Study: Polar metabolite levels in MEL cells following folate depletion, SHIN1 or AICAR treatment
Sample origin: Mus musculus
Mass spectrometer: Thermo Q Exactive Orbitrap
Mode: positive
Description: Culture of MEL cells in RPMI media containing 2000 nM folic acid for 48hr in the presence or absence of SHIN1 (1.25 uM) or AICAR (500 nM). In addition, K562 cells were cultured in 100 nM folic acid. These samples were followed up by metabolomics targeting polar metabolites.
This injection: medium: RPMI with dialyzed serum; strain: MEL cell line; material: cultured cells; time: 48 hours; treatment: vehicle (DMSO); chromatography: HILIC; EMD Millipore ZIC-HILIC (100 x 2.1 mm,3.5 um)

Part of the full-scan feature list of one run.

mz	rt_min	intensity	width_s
243.048	2.02	4.5e6	9
496.340	2.04	1.7e7	15
265.155	2.04	3.3e6	9
197.056	2.07	3.3e7	7
283.056	2.09	8.4e6	7
217.082	2.09	6.8e6	9
482.361	2.09	4.2e6	16
188.056	2.09	3.6e6	14
176.056	2.11	1.4e7	6
227.066	2.11	8.4e6	14
200.056	2.11	5.6e6	9
216.050	2.11	3.6e6	10
309.127	2.14	2.5e7	7
268.066	2.14	3.9e6	6
112.087	2.16	5.8e6	14
244.191	2.16	5.5e6	9
239.103	2.16	5.4e6	9
111.092	2.16	3.6e6	10
122.071	2.16	3.5e6	14
85.076	2.19	3.2e7	7
98.071	2.19	2.9e7	6
254.087	2.19	1.2e7	6
226.180	2.19	6.9e6	9
219.050	2.19	5.7e6	7
81.045	2.19	4.9e6	6
126.103	2.19	4.1e6	14
128.118	2.19	3.9e6	7
101.071	2.19	3.3e6	9
167.045	2.21	1.2e7	7
230.066	2.21	1.0e7	9
103.087	2.21	7.1e6	7
192.087	2.21	5.9e6	7
310.249	2.21	4.8e6	9
148.061	2.21	4.8e6	9
202.071	2.21	4.8e6	9
151.050	2.21	4.7e6	6
170.045	2.21	3.9e6	7
87.092	2.21	3.2e6	7
344.228	2.21	3.1e6	6
218.066	2.23	2.3e8	6
199.072	2.23	1.0e8	7
130.050	2.23	1.4e7	7
186.040	2.23	1.3e7	7
251.175	2.23	1.2e7	6
236.077	2.23	6.4e6	19
243.098	2.23	6.4e6	7
211.108	2.23	5.8e6	9
289.103	2.23	5.7e6	14
248.077	2.23	5.2e6	10
213.051	2.23	5.2e6	10
258.058	2.23	5.1e6	9
235.093	2.23	4.8e6	7
261.061	2.23	4.7e6	5
158.045	2.23	4.7e6	7
332.098	2.23	3.5e6	6
300.202	2.23	3.3e6	5
232.082	2.23	2.9e6	33
178.071	2.26	1.1e7	9
86.097	2.26	1.0e7	6
264.108	2.26	3.5e6	9
274.092	2.26	3.2e6	7
183.077	2.28	8.4e7	9
124.087	2.28	4.7e7	14
239.149	2.28	4.4e6	9
222.097	2.31	6.8e6	10
259.093	2.31	5.6e6	10
250.092	2.31	5.6e6	13
224.055	2.31	4.9e6	11
278.087	2.31	4.1e6	19
169.061	2.31	4.1e6	16
247.093	2.31	3.3e6	17
185.056	2.33	3.1e8	10
203.055	2.33	7.0e7	12
238.092	2.33	3.2e7	12
121.003	2.33	1.1e7	9
155.082	2.33	7.9e6	10
153.030	2.33	7.1e6	9
813.685	2.33	5.0e6	37
139.014	2.33	4.4e6	9
252.108	2.33	3.8e6	13
189.087	2.33	3.0e6	16
171.040	2.35	2.6e7	10
157.025	2.35	6.2e6	9
197.129	2.35	4.8e6	12
244.082	2.38	2.0e7	13
243.048	2.38	1.2e7	10
143.034	2.38	6.7e6	12
204.059	2.38	5.7e6	13
221.066	2.38	5.7e6	16
175.060	2.38	4.6e6	12
206.066	2.38	3.0e6	20
195.123	2.40	1.5e7	13
141.066	2.45	4.3e7	13
213.087	2.45	5.4e6	26
145.050	2.45	3.9e6	14
270.109	2.46	3.3e6	14
199.072	2.47	7.4e7	12
302.098	2.47	1.1e7	13
148.077	2.47	8.4e6	10
198.088	2.47	6.8e6	14
114.092	2.47	5.1e6	9
221.054	2.47	4.7e6	13
109.040	2.47	4.0e6	12
272.088	2.47	3.7e6	16
258.109	2.47	3.3e6	19
204.051	2.47	3.1e6	14
181.061	2.47	2.9e6	13
112.087	2.50	3.4e6	17
124.087	2.52	4.0e7	12
175.072	2.52	4.5e6	12
255.061	2.55	8.9e6	13
155.045	2.55	8.0e6	12
104.071	2.55	6.6e6	14
125.071	2.55	6.1e6	10
332.331	2.55	5.2e6	33
216.050	2.55	3.4e6	29
181.026	2.55	3.3e6	10
246.097	2.55	3.3e6	17
190.071	2.55	3.2e6	23
220.082	2.57	8.3e6	24
127.050	2.60	5.5e8	6
86.097	2.62	3.4e7	6
111.092	2.62	3.4e6	9
245.077	2.62	2.9e6	27
171.077	2.64	7.0e7	6
185.092	2.64	2.8e7	30
247.109	2.64	4.8e6	21
85.076	2.69	1.7e7	6
103.087	2.69	5.7e6	4
127.050	2.71	9.0e8	10
95.024	2.71	9.1e7	13
253.093	2.71	7.7e6	8
104.034	2.71	6.4e6	9
128.047	2.71	6.3e6	13
113.035	2.74	3.8e7	14
151.097	2.74	5.3e6	14
155.118	2.74	4.1e6	13
171.077	2.76	2.6e8	10
197.129	2.76	6.2e6	14
127.046	2.76	4.2e6	9
257.077	2.76	3.7e6	13
157.061	2.81	4.9e7	6
228.048	2.81	5.7e6	13
146.045	2.81	5.0e6	9
170.045	2.83	3.9e7	10
188.056	2.83	3.2e7	14
206.066	2.83	9.2e6	13
229.082	2.83	7.1e6	23
194.081	2.83	6.4e6	11
110.024	2.83	5.0e6	11
260.077	2.83	3.5e6	23
250.092	2.83	3.3e6	13
254.087	2.83	3.1e6	7
261.108	2.84	4.1e6	46
103.087	2.86	8.2e6	6
225.087	2.86	6.6e6	17
125.035	2.86	6.1e6	7
169.097	2.86	3.5e6	17
124.087	2.91	4.7e7	9
157.061	2.93	1.4e8	7
155.082	2.93	2.7e7	10
170.045	2.93	2.2e7	7
98.071	2.95	3.2e7	4
125.035	2.95	1.4e7	10
143.045	2.95	1.2e7	13
103.087	2.95	9.6e6	6
128.118	2.95	4.6e6	4
126.103	2.95	4.2e6	6
101.071	2.95	3.6e6	4
87.092	2.95	3.6e6	4
137.071	2.95	3.2e6	17
112.087	2.95	3.2e6	13
83.060	3.00	5.2e7	13
142.061	3.00	5.7e6	10
185.056	3.02	9.7e6	14
155.082	3.05	4.0e7	9
215.066	3.05	1.8e7	24
134.081	3.05	6.7e6	14
191.067	3.05	6.1e6	14
296.098	3.05	5.5e6	20
183.040	3.05	4.3e6	26
222.061	3.05	3.8e6	21
139.050	3.07	1.1e7	13
159.040	3.07	3.9e6	14
438.105	3.08	1.6e7	7
437.109	3.08	3.6e6	7
455.132	3.08	3.6e6	7
510.127	3.08	3.2e6	9
328.050	3.08	3.2e6	12
90.055	3.10	4.1e7	10
123.055	3.10	2.5e7	10
224.077	3.10	1.1e7	10
141.102	3.10	1.1e7	13
172.061	3.10	2.9e6	27
220.082	3.12	1.4e7	17
201.087	3.14	4.7e7	17
134.045	3.14	3.1e6	9
169.061	3.17	1.9e7	17
406.115	3.17	5.6e6	8
120.066	3.19	4.2e7	16
103.047	3.19	1.1e7	10
113.071	3.19	6.6e6	6
234.097	3.19	6.6e6	23
192.087	3.22	2.7e8	14
90.055	3.22	3.9e7	9
102.055	3.22	9.8e6	16
218.083	3.22	4.6e6	11
176.056	3.22	4.4e6	23
189.087	3.22	3.8e6	23
160.061	3.22	3.4e6	21
296.061	3.24	6.0e6	13
391.152	3.24	5.8e6	8
174.076	3.24	4.6e6	14
132.066	3.24	3.7e6	16
218.066	3.24	3.4e6	21
319.131	3.24	3.0e6	9
124.087	3.26	2.6e7	6
103.087	3.26	3.0e6	6
141.066	3.29	7.1e6	16
392.100	3.29	4.9e6	10
184.108	3.29	3.8e6	16
246.097	3.29	2.8e6	26
350.125	3.31	2.2e7	8
349.129	3.31	5.3e6	8
210.061	3.31	3.3e6	23
155.045	3.33	4.1e6	13
285.072	3.34	2.9e6	20
187.072	3.36	1.1e8	13
382.115	3.36	5.6e6	15
345.110	3.36	5.1e6	12
173.056	3.36	3.3e6	13
340.105	3.36	3.2e6	10
98.071	3.41	1.9e7	4
103.087	3.41	6.6e6	4
126.103	3.41	4.1e6	6
87.092	3.41	4.0e6	4
128.118	3.41	3.8e6	4
101.071	3.41	3.2e6	4
368.100	3.41	1.1e7	14
429.103	3.41	5.5e6	16
124.087	3.43	2.4e7	10
272.061	3.43	9.9e6	18
112.087	3.43	3.2e6	11
131.082	3.45	7.3e6	23
326.125	3.48	1.9e8	13
325.129	3.48	4.6e7	13
309.099	3.48	2.3e7	13
430.099	3.48	1.2e7	15
484.164	3.48	8.6e6	13
291.088	3.48	7.7e6	13
308.103	3.48	5.8e6	13
288.119	3.48	4.5e6	16
483.168	3.48	4.1e6	13
277.073	3.48	3.9e6	13
331.081	3.48	3.5e6	15
203.067	3.48	3.4e6	16
367.103	3.48	3.0e6	14
98.071	3.50	2.6e7	4
219.098	3.50	2.4e7	36
343.131	3.53	3.1e7	11
151.060	3.53	1.0e7	13
95.060	3.53	7.3e6	6
342.134	3.53	7.2e6	13
133.050	3.53	6.9e6	13
119.034	3.53	3.0e6	11
127.087	3.55	1.5e7	11
144.982	3.55	5.3e6	6
207.074	3.55	4.9e6	16
185.092	3.57	2.2e8	17
167.082	3.57	1.0e7	17
188.056	3.57	8.3e6	16
222.097	3.57	5.9e6	17
149.071	3.57	4.1e6	16
354.120	3.58	5.4e6	10
270.113	3.62	4.7e6	12
271.110	3.64	1.9e7	13
113.074	3.64	8.7e6	17
113.067	3.64	6.4e6	9
287.057	3.67	3.2e6	11
113.071	3.69	1.2e9	14
114.074	3.69	7.2e7	14
95.061	3.69	3.2e7	13
85.076	3.69	1.7e7	6
114.068	3.69	9.1e6	7
103.087	3.69	4.7e6	6
127.087	3.71	1.4e7	9
86.097	3.74	2.3e7	6
118.123	3.74	7.2e6	17
104.107	3.74	3.0e6	6
113.067	3.76	5.6e6	6
156.077	3.76	3.9e6	23
143.082	3.79	1.9e7	6
170.081	3.79	7.5e6	14
180.087	3.81	4.6e7	6
124.087	3.83	6.0e7	6
98.071	3.83	4.4e7	6
85.076	3.83	3.0e7	6
128.118	3.83	5.2e6	6
81.045	3.83	5.0e6	6
83.061	3.83	4.8e6	6
149.082	3.83	4.1e6	6
137.082	3.83	3.5e6	6
153.114	3.83	3.3e6	6
140.082	3.83	3.2e6	14
101.071	3.83	3.0e6	6
125.071	3.86	3.3e6	13
143.082	3.88	2.3e7	9
150.076	3.88	9.8e6	22
171.077	3.88	8.9e6	17
127.050	3.88	4.1e6	14
231.098	3.88	4.0e6	40
239.064	3.88	3.0e6	14
217.082	3.91	1.5e8	16
243.098	3.91	1.4e7	16
98.071	3.93	4.5e7	6
83.061	3.93	4.5e6	6
81.045	3.93	4.4e6	6
149.082	3.93	3.5e6	6
271.093	3.95	3.0e6	17
249.108	4.03	4.0e6	30
338.108	4.03	3.4e6	30
98.071	4.05	3.6e7	6
85.076	4.05	3.5e7	4
103.087	4.05	5.8e6	6
249.072	4.05	5.5e6	20
101.071	4.05	4.6e6	6
83.060	4.05	4.3e6	6
110.071	4.05	3.2e6	14
119.082	4.05	2.8e6	6
122.071	4.10	3.7e6	21
124.087	4.12	5.1e7	21
126.103	4.12	5.2e6	29
111.092	4.12	4.3e6	13
120.066	4.12	3.7e6	14
151.098	4.12	3.0e6	23
81.045	4.14	8.2e6	10
123.079	4.14	3.2e6	6
215.103	4.17	2.1e7	30
85.076	4.17	1.4e7	13
252.108	4.17	6.0e6	19
180.087	4.19	3.1e8	33
86.097	4.19	5.6e6	13
99.055	4.19	3.9e6	13
112.051	4.19	3.7e6	14
301.103	4.22	5.3e6	16
83.061	4.22	3.7e6	9
143.082	4.24	1.3e8	7
149.082	4.24	4.7e6	6
157.097	4.26	2.3e7	23
161.056	4.26	8.2e6	16
368.136	4.26	4.8e6	13
118.066	4.29	5.8e6	33
182.091	4.29	3.0e6	31
162.076	4.31	4.3e6	40
203.053	4.31	3.2e6	14
113.071	4.33	1.1e7	20
148.061	4.33	3.6e6	23
143.082	4.36	2.7e8	14
125.071	4.36	1.1e7	20
144.982	4.36	4.9e6	6
130.050	4.36	3.5e6	20
200.119	4.36	3.0e6	24
214.119	4.45	5.4e6	31
173.092	4.48	1.9e7	9
86.097	4.48	3.9e6	6
98.071	4.52	1.9e7	6
85.076	4.52	1.1e7	7
218.085	4.52	6.0e6	17
101.071	4.52	4.2e6	6
149.082	4.52	3.8e6	6
83.060	4.52	3.7e6	6
126.103	4.52	3.4e6	7
81.045	4.52	3.0e6	6
141.114	4.55	1.4e7	20
217.082	4.57	6.7e7	17
199.072	4.57	1.7e7	17
191.067	4.57	4.2e6	16
167.045	4.57	3.1e6	17
173.092	4.60	2.5e7	10
98.071	4.64	1.0e7	4
240.072	4.69	6.0e7	13
124.087	4.69	2.6e7	18
188.056	4.69	3.5e6	16
245.027	4.71	2.1e7	20
470.095	4.71	1.9e7	11
205.035	4.71	1.2e7	14
382.079	4.71	7.4e6	11
469.099	4.71	4.4e6	13
278.087	4.72	4.1e6	17
220.118	4.74	1.2e7	24
85.076	4.74	1.2e7	4
103.087	4.74	3.3e6	4
289.056	4.74	6.7e6	12
475.051	4.74	4.0e6	14
471.099	4.74	2.9e6	11
118.066	4.76	7.0e6	70
155.045	4.76	3.3e6	17
354.103	4.79	3.1e6	25
628.175	4.81	3.0e6	14
85.076	4.83	2.8e7	6
